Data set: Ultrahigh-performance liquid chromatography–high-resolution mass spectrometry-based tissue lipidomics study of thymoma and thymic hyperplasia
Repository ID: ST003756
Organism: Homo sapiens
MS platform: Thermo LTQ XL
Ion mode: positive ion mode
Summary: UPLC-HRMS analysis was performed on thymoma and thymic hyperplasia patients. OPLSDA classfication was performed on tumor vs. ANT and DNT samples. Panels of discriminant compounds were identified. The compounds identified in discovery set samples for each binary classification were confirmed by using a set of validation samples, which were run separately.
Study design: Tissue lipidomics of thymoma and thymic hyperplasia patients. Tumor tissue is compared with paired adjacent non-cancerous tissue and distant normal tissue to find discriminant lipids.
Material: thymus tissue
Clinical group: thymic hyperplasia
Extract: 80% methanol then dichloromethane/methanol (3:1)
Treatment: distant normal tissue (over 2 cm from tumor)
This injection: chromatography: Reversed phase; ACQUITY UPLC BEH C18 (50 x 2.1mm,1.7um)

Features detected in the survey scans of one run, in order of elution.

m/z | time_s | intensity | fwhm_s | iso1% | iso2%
736.888 | 489 | 1.0e4 | 13 | - | -
198.154 | 489 | 8.3e3 | 9 | - | -
734.945 | 489 | 8.1e3 | 6 | - | -
200.108 | 490 | 2.7e4 | 11 | - | -
745.610 | 490 | 2.6e4 | 8 | - | -
735.499 | 490 | 1.6e4 | 14 | - | -
734.341 | 490 | 1.4e4 | 7 | 79 | -
730.576 | 490 | 1.3e4 | 26 | - | -
700.491 | 490 | 1.3e4 | 18 | - | -
734.812 | 490 | 1.2e4 | 7 | - | -
734.357 | 490 | 1.1e4 | 8 | - | -
816.495 | 490 | 9.2e3 | 11 | - | -
734.872 | 490 | 9.1e3 | 13 | - | -
705.563 | 490 | 7.6e3 | 19 | - | -
735.522 | 491 | 2.6e4 | 18 | - | -
700.592 | 491 | 2.1e4 | 8 | - | -
770.587 | 491 | 2.0e4 | 13 | - | -
183.896 | 491 | 1.7e4 | 17 | - | -
700.462 | 491 | 1.5e4 | 11 | - | -
732.560 | 491 | 1.4e4 | 6 | - | -
850.537 | 491 | 1.3e4 | 9 | - | -
1117.910 | 491 | 1.3e4 | 13 | - | -
734.832 | 491 | 1.1e4 | 12 | - | -
732.580 | 491 | 1.1e4 | 7 | - | -
734.287 | 491 | 8.2e3 | 6 | - | -
700.507 | 492 | 4.7e4 | 4 | - | -
700.557 | 492 | 4.7e4 | 20 | 43 | -
734.484 | 492 | 3.7e4 | 15 | 41 | -
742.593 | 492 | 2.6e4 | 8 | - | -
384.339 | 492 | 9.4e3 | 10 | - | -
198.316 | 492 | 9.4e3 | 9 | - | -
182.904 | 492 | 9.2e3 | 21 | - | -
770.622 | 493 | 3.0e4 | 10 | - | -
753.586 | 493 | 1.2e4 | 20 | - | -
734.309 | 493 | 9.2e3 | 14 | - | -
768.606 | 494 | 2.9e4 | 12 | - | -
734.432 | 494 | 1.8e4 | 26 | 83 | -
731.668 | 494 | 1.2e4 | 12 | - | -
760.441 | 495 | 2.1e4 | 5 | 88 | -
734.734 | 495 | 1.5e4 | 15 | - | -
735.608 | 496 | 5.0e4 | 16 | - | -
564.535 | 496 | 4.3e4 | 28 | - | -
700.561 | 496 | 2.5e4 | 8 | - | -
730.540 | 496 | 2.2e4 | 16 | 58 | -
744.608 | 496 | 2.2e4 | 8 | - | -
799.603 | 496 | 2.0e4 | 15 | - | -
186.855 | 496 | 1.5e4 | 19 | - | -
315.427 | 496 | 1.1e4 | 12 | - | -
760.659 | 496 | 8.1e4 | 30 | - | -
761.520 | 496 | 4.4e4 | 12 | - | -
761.505 | 496 | 2.8e4 | 8 | 38 | -
731.642 | 496 | 1.8e4 | 17 | - | -
760.900 | 496 | 1.6e4 | 5 | 87 | -
760.278 | 496 | 1.5e4 | 5 | 122 | -
760.315 | 496 | 1.3e4 | 6 | - | -
759.069 | 496 | 1.2e4 | 8 | - | -
763.028 | 496 | 1.2e4 | 28 | - | -
704.541 | 496 | 9.8e3 | 12 | - | -
760.838 | 497 | 1.5e4 | 8 | - | -
700.576 | 497 | 1.5e4 | 20 | - | -
764.608 | 497 | 1.3e4 | 9 | - | -
760.990 | 497 | 1.3e4 | 4 | - | -
190.274 | 497 | 1.2e4 | 26 | - | -
664.459 | 497 | 1.2e4 | 9 | - | -
731.661 | 497 | 1.0e4 | 9 | - | -
682.520 | 497 | 8.7e3 | 18 | - | -
768.552 | 498 | 7.4e4 | 23 | - | -
761.543 | 498 | 5.7e4 | 9 | - | -
190.149 | 498 | 5.0e4 | 28 | - | -
764.595 | 498 | 4.6e4 | 24 | - | -
734.514 | 498 | 4.4e4 | 12 | - | -
761.494 | 498 | 2.8e4 | 16 | 38 | -
429.329 | 498 | 2.3e4 | 12 | - | -
565.538 | 498 | 1.6e4 | 25 | - | -
761.424 | 498 | 1.6e4 | 22 | - | -
761.465 | 498 | 1.5e4 | 12 | - | -
760.351 | 498 | 1.5e4 | 17 | - | -
811.542 | 498 | 1.4e4 | 4 | - | -
726.573 | 498 | 1.3e4 | 9 | - | -
198.322 | 498 | 1.1e4 | 21 | - | -
701.511 | 498 | 1.1e4 | 6 | - | -
761.171 | 498 | 1.0e4 | 4 | - | -
190.400 | 499 | 2.2e4 | 29 | - | -
273.494 | 499 | 2.1e4 | 23 | - | -
762.522 | 499 | 2.0e4 | 9 | - | -
761.747 | 499 | 1.4e4 | 8 | - | -
1143.923 | 499 | 1.2e4 | 10 | - | -
761.449 | 499 | 1.2e4 | 16 | - | -
200.109 | 500 | 3.2e4 | 15 | - | -
760.801 | 500 | 1.9e4 | 17 | - | -
760.881 | 500 | 1.8e4 | 21 | - | -
760.824 | 500 | 1.8e4 | 12 | - | -
760.863 | 500 | 1.7e4 | 8 | - | -
706.575 | 500 | 1.1e4 | 18 | - | -
283.742 | 501 | 6.2e4 | 64 | - | -
811.650 | 501 | 3.3e4 | 8 | - | -
760.711 | 501 | 3.2e4 | 19 | - | -
810.512 | 501 | 2.6e4 | 19 | 48 | -
798.540 | 501 | 2.4e4 | 31 | - | -
760.392 | 501 | 2.1e4 | 6 | 83 | -
810.498 | 501 | 1.9e4 | 18 | 49 | -
682.514 | 501 | 1.4e4 | 14 | - | -
730.546 | 501 | 1.1e4 | 8 | - | -
241.493 | 501 | 1.1e4 | 4 | - | -
315.420 | 501 | 1.1e4 | 10 | - | -
198.159 | 501 | 1.1e4 | 11 | - | -
792.957 | 501 | 1.0e4 | 10 | - | -
877.556 | 501 | 8.9e3 | 7 | - | -
840.566 | 501 | 8.2e3 | 16 | - | -
198.239 | 502 | 4.8e4 | 7 | - | -
760.453 | 502 | 3.2e4 | 21 | 50 | -
769.555 | 502 | 2.8e4 | 28 | - | -
202.653 | 502 | 2.6e4 | 27 | - | -
760.854 | 502 | 1.9e4 | 16 | - | -
618.219 | 502 | 1.4e4 | 7 | - | -
760.961 | 502 | 1.3e4 | 8 | 126 | -
765.598 | 502 | 7.8e3 | 8 | - | -
190.650 | 502 | 7.4e3 | 11 | - | -
811.560 | 503 | 4.1e4 | 11 | - | -
760.491 | 503 | 4.1e4 | 23 | - | -
760.474 | 503 | 3.8e4 | 17 | 65 | -
814.610 | 503 | 3.6e4 | 16 | - | -
731.585 | 503 | 2.4e4 | 12 | - | -
762.555 | 503 | 2.1e4 | 15 | - | -
800.428 | 503 | 1.8e4 | 95 | - | -
761.701 | 503 | 1.6e4 | 12 | - | -
250.956 | 503 | 1.2e4 | 7 | - | -
780.059 | 503 | 1.1e4 | 9 | - | -
757.557 | 503 | 1.1e4 | 11 | - | -
771.625 | 503 | 1.0e4 | 10 | - | -
200.109 | 504 | 3.6e4 | 40 | - | -
760.718 | 504 | 3.3e4 | 25 | 47 | -
760.734 | 504 | 1.9e4 | 25 | - | -
876.553 | 504 | 1.6e4 | 26 | - | -
839.625 | 504 | 1.4e4 | 14 | - | -
424.777 | 504 | 9.4e3 | 11 | - | -
283.548 | 504 | 8.1e3 | 59 | - | -
811.631 | 504 | 6.4e4 | 25 | - | -
810.689 | 504 | 2.4e4 | 13 | - | -
761.473 | 504 | 1.6e4 | 14 | - | -
760.303 | 504 | 1.4e4 | 12 | - | -
772.523 | 504 | 1.1e4 | 18 | - | -
196.252 | 504 | 1.1e4 | 22 | - | -
930.606 | 504 | 8.6e3 | 21 | - | -
760.409 | 505 | 2.2e4 | 26 | 47 | -
760.787 | 505 | 1.8e4 | 25 | - | -
636.547 | 505 | 9.5e3 | 20 | - | -
810.553 | 506 | 4.7e4 | 16 | - | -
759.629 | 506 | 4.2e4 | 27 | - | -
734.530 | 506 | 4.0e4 | 11 | - | -
760.364 | 506 | 1.6e4 | 27 | 78 | -
202.904 | 506 | 1.2e4 | 25 | - | -
726.516 | 506 | 1.0e4 | 15 | - | -
783.637 | 507 | 6.8e4 | 24 | 55 | 15
810.533 | 507 | 4.7e4 | 23 | - | -
734.514 | 507 | 3.8e4 | 11 | - | -
811.683 | 507 | 2.3e4 | 26 | - | -
429.324 | 507 | 2.2e4 | 22 | - | -
811.662 | 507 | 1.9e4 | 20 | - | -
760.393 | 507 | 1.9e4 | 7 | 69 | -
241.496 | 507 | 1.4e4 | 24 | - | -
787.642 | 507 | 1.4e4 | 11 | - | -
618.226 | 507 | 1.2e4 | 26 | - | -
761.641 | 508 | 5.1e4 | 28 | - | -
452.482 | 508 | 3.2e4 | 26 | 37 | -
796.622 | 508 | 2.8e4 | 26 | - | -
786.566 | 508 | 2.6e4 | 8 | - | -
965.975 | 508 | 1.7e4 | 21 | - | -
932.619 | 508 | 1.6e4 | 8 | - | -
731.576 | 508 | 1.3e4 | 6 | - | -
520.507 | 508 | 1.3e4 | 13 | - | -
731.647 | 508 | 1.2e4 | 8 | - | -
612.181 | 508 | 1.1e4 | 18 | - | -
805.069 | 508 | 1.1e4 | 12 | - | -
766.715 | 508 | 9.1e3 | 25 | - | -
760.692 | 509 | 4.9e4 | 23 | - | -
761.529 | 509 | 4.7e4 | 23 | 37 | -
761.684 | 509 | 2.2e4 | 29 | - | -
810.713 | 509 | 2.0e4 | 15 | - | -
760.812 | 509 | 1.6e4 | 20 | - | -
734.669 | 509 | 1.5e4 | 5 | - | -
734.470 | 509 | 1.4e4 | 6 | - | -
760.342 | 509 | 1.4e4 | 16 | 95 | -
799.543 | 509 | 1.3e4 | 30 | - | -
760.282 | 509 | 1.2e4 | 8 | - | -
761.134 | 509 | 1.1e4 | 10 | - | -
200.117 | 509 | 9.4e3 | 12 | - | -
1144.928 | 509 | 8.6e3 | 14 | - | -
766.535 | 509 | 8.3e3 | 21 | - | -
761.272 | 509 | 8.0e3 | 7 | - | -
761.328 | 509 | 7.7e3 | 9 | - | -
761.509 | 510 | 2.8e4 | 24 | - | -
761.669 | 510 | 2.2e4 | 26 | - | -
200.105 | 510 | 1.2e4 | 6 | - | -
315.423 | 510 | 1.1e4 | 23 | - | -
794.555 | 510 | 1.0e4 | 6 | - | -
760.272 | 510 | 1.0e4 | 8 | - | -
760.479 | 511 | 4.1e4 | 13 | - | -
761.659 | 511 | 4.0e4 | 12 | - | -
760.701 | 511 | 3.7e4 | 13 | 49 | -
